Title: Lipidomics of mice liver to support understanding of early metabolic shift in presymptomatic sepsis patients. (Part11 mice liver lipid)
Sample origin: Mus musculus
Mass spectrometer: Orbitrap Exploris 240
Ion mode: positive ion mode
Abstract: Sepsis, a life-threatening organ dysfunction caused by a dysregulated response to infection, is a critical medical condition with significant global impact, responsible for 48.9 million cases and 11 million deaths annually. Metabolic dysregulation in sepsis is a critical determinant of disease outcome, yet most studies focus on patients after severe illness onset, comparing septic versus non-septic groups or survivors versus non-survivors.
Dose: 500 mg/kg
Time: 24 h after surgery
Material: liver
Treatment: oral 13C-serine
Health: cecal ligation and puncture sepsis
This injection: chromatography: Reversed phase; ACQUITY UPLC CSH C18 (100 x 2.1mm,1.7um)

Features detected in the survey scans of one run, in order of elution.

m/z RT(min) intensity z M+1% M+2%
997.605 8.12 2.2e5 - - -
514.395 8.12 1.6e5 - - -
660.488 8.12 1.4e5 - - -
776.556 8.12 1.3e5 - - -
817.192 8.13 3.7e5 - - -
859.184 8.13 2.3e5 - - -
692.559 8.13 2.1e5 - - -
223.064 8.13 1.6e5 - - -
906.606 8.14 9.9e5 - - -
846.541 8.14 5.5e5 - - -
761.006 8.14 2.9e5 - - -
874.160 8.14 2.4e5 - - -
629.551 8.14 2.3e5 - - -
995.603 8.14 2.1e5 - - -
908.293 8.15 1.1e6 1 88 76
818.194 8.15 3.8e5 - - -
873.161 8.15 2.5e5 - - -
512.416 8.15 2.4e5 - - -
820.192 8.15 1.9e5 - - -
831.570 8.16 1.0e6 - - -
791.574 8.16 7.5e5 - - -
894.277 8.16 5.5e5 1 64 50
848.554 8.16 4.6e5 1 38 -
884.428 8.16 2.3e5 - - -
603.534 8.16 2.3e5 - - -
789.564 8.16 2.1e5 - - -
558.422 8.16 2.0e5 - - -
857.584 8.16 1.9e5 - - -
212.143 8.16 1.3e5 - - -
1469.131 8.17 2.9e5 1 94 -
576.506 8.17 2.3e5 - - -
649.475 8.17 1.5e5 - - -
335.279 8.17 1.4e5 - - -
1482.053 8.19 1.2e6 1 101 59
754.474 8.19 9.9e5 - - -
822.458 8.19 6.9e5 - - -
761.490 8.19 4.4e5 - - -
857.185 8.19 3.1e5 1 77 -
819.195 8.19 2.9e5 - - -
824.464 8.19 1.9e5 - - -
875.559 8.19 1.9e5 - - -
227.451 8.19 1.7e5 - - -
789.611 8.20 1.2e6 1 40 16
800.474 8.20 1.0e6 1 48 -
730.541 8.20 5.8e5 1 59 -
1454.019 8.20 5.1e5 1 97 58
891.545 8.20 3.4e5 - - -
413.801 8.20 2.9e5 - - -
912.292 8.20 2.5e5 - - -
368.425 8.20 2.1e5 - - -
756.554 8.20 1.9e5 - - -
775.553 8.20 1.8e5 - - -
543.340 8.20 1.5e5 - - -
575.504 8.21 5.6e5 - - -
826.598 8.21 3.1e5 1 62 -
840.587 8.21 3.0e5 - - -
795.572 8.21 1.9e5 - - -
852.441 8.21 1.6e5 - - -
513.323 8.21 1.5e5 - - -
760.487 8.22 7.5e5 - - -
940.545 8.22 2.3e5 - - -
893.543 8.22 1.3e5 - - -
735.498 8.23 5.9e5 2 66 -
755.476 8.23 5.5e5 1 42 -
788.556 8.23 4.8e5 - - -
716.457 8.23 4.5e5 - - -
823.464 8.23 3.5e5 - - -
438.379 8.23 2.6e5 - - -
814.612 8.23 2.5e5 - - -
890.444 8.23 2.0e5 - - -
942.544 8.23 1.8e5 - - -
842.639 8.23 1.7e5 - - -
828.550 8.23 1.4e5 - - -
672.409 8.23 1.2e5 - - -
791.537 8.24 3.6e5 - - -
777.233 8.24 3.4e5 - - -
770.030 8.24 2.5e5 - - -
614.483 8.24 1.8e5 - - -
1464.044 8.24 1.7e5 1 81 -
776.465 8.24 1.6e5 - - -
865.531 8.24 1.6e5 - - -
476.307 8.24 1.2e5 - - -
792.550 8.25 8.1e5 1 62 -
804.263 8.25 1.7e5 - - -
371.240 8.26 7.4e5 1 19 -
868.538 8.26 3.5e5 - - -
874.556 8.26 3.3e5 - - -
770.570 8.26 2.6e5 1 68 -
741.194 8.26 1.9e5 - - -
779.232 8.26 1.7e5 - - -
411.770 8.26 1.6e5 - - -
771.514 8.26 1.5e5 - - -
616.463 8.26 1.4e5 - - -
776.232 8.27 3.8e5 - - -
778.233 8.27 2.2e5 - - -
820.581 8.27 1.4e5 - - -
891.450 8.27 1.4e5 - - -
521.327 8.28 1.4e5 - - -
770.508 8.29 2.8e5 - - -
805.264 8.29 1.3e5 - - -
546.486 8.31 6.2e5 1 38 -
562.459 8.31 1.9e5 - - -
806.263 8.31 1.7e5 - - -
506.493 8.32 5.2e5 1 37 -
524.504 8.34 7.7e5 1 38 13
597.593 8.34 2.5e5 1 46 -
918.608 8.34 1.7e5 1 61 -
910.217 8.34 1.2e5 - - -
700.234 8.36 2.3e5 1 62 38
860.616 8.38 1.9e5 - - -
792.592 8.43 5.3e5 - - -
638.270 8.43 1.7e5 1 57 -
394.317 8.43 1.3e5 - - -
814.560 8.44 2.0e5 - - -
800.520 8.44 1.5e5 1 48 -
916.458 8.44 1.4e5 - - -
627.438 8.45 1.5e5 - - -
677.454 8.45 1.4e5 1 55 -
838.560 8.45 1.3e5 1 57 -
853.614 8.45 1.3e5 - - -
792.553 8.46 9.8e5 1 49 -
818.565 8.46 5.7e5 1 59 -
786.503 8.46 5.0e5 1 49 -
826.490 8.46 4.4e5 1 49 19
794.562 8.46 4.4e5 1 50 -
848.472 8.46 3.9e5 1 46 20
718.574 8.46 1.8e5 - - -
661.481 8.46 1.5e5 - - -
837.611 8.46 1.2e5 - - -
780.489 8.47 3.3e5 1 42 20
815.628 8.47 2.2e5 1 70 -
611.465 8.47 1.3e5 - - -
426.809 8.48 3.4e5 2 72 -
852.611 8.48 2.2e5 - - -
910.443 8.48 1.7e5 - - -
1484.068 8.48 1.6e5 1 107 72
283.206 8.50 2.4e5 1 23 -
774.543 8.52 8.2e5 1 53 17
612.535 8.53 2.3e5 1 58 -
584.504 8.54 1.3e5 1 49 -
596.169 8.55 1.4e5 - - -
822.601 8.59 5.1e5 1 62 -
282.905 8.63 3.3e5 - - -
742.574 8.63 1.9e5 1 46 -
779.615 8.63 1.3e5 1 55 -
788.520 8.67 2.3e5 1 60 -
750.544 8.67 1.5e5 1 59 -
954.153 8.67 1.4e5 1 91 95
220.935 8.67 1.3e5 - - -
835.604 8.70 1.2e6 - - -
754.539 8.71 2.3e5 1 55 -
232.928 8.71 1.3e5 - - -
700.234 8.72 1.6e5 1 64 -
288.922 8.73 2.9e5 - - -
214.918 8.75 2.5e5 - - -
350.892 8.76 2.5e5 - - -
711.566 8.76 1.8e5 1 43 -
768.548 8.79 6.0e5 - - -
776.600 8.79 1.4e5 - - -
418.880 8.79 1.2e5 - - -
794.566 8.80 3.6e5 1 48 -
706.541 8.91 4.0e5 - - -
711.496 8.91 3.3e5 1 55 -
727.471 8.92 3.5e5 1 43 -
637.480 8.92 1.7e5 - - -
632.525 8.93 2.3e5 - - -
581.454 8.93 2.1e5 - - -
760.461 8.93 1.4e5 - - -
653.454 8.93 1.3e5 1 65 -
707.544 8.94 2.3e5 - - -
426.343 8.94 1.6e5 - - -
762.475 8.94 1.6e5 - - -
499.314 8.94 1.4e5 - - -
1105.170 8.95 2.3e5 1 95 69
424.363 8.95 2.0e5 - - -
768.492 8.95 1.5e5 - - -
214.089 8.95 1.4e5 - - -
832.582 8.98 9.1e5 - - -
820.622 8.98 6.6e5 1 61 -
746.508 8.98 5.4e5 1 37 -
1054.529 8.98 3.6e5 - - -
955.550 8.98 2.3e5 - - -
239.149 8.98 1.8e5 - - -
976.524 8.99 4.6e5 - - -
799.605 9.00 1.1e6 1 38 -
1296.375 9.00 6.0e5 - - -
942.563 9.00 3.7e5 - - -
907.690 9.00 3.6e5 - - -
857.642 9.00 2.2e5 - - -
203.086 9.01 1.3e6 - - -
892.653 9.01 7.1e5 1 82 -
921.563 9.01 6.5e5 2 83 -
833.586 9.01 4.9e5 - - -
1305.870 9.01 4.5e5 - - -
208.904 9.01 4.2e5 - - -
1331.354 9.01 3.1e5 - - -
890.080 9.01 2.8e5 - - -
990.562 9.02 1.2e6 - - -
436.778 9.02 1.2e6 2 64 -
806.569 9.02 1.0e6 - - -
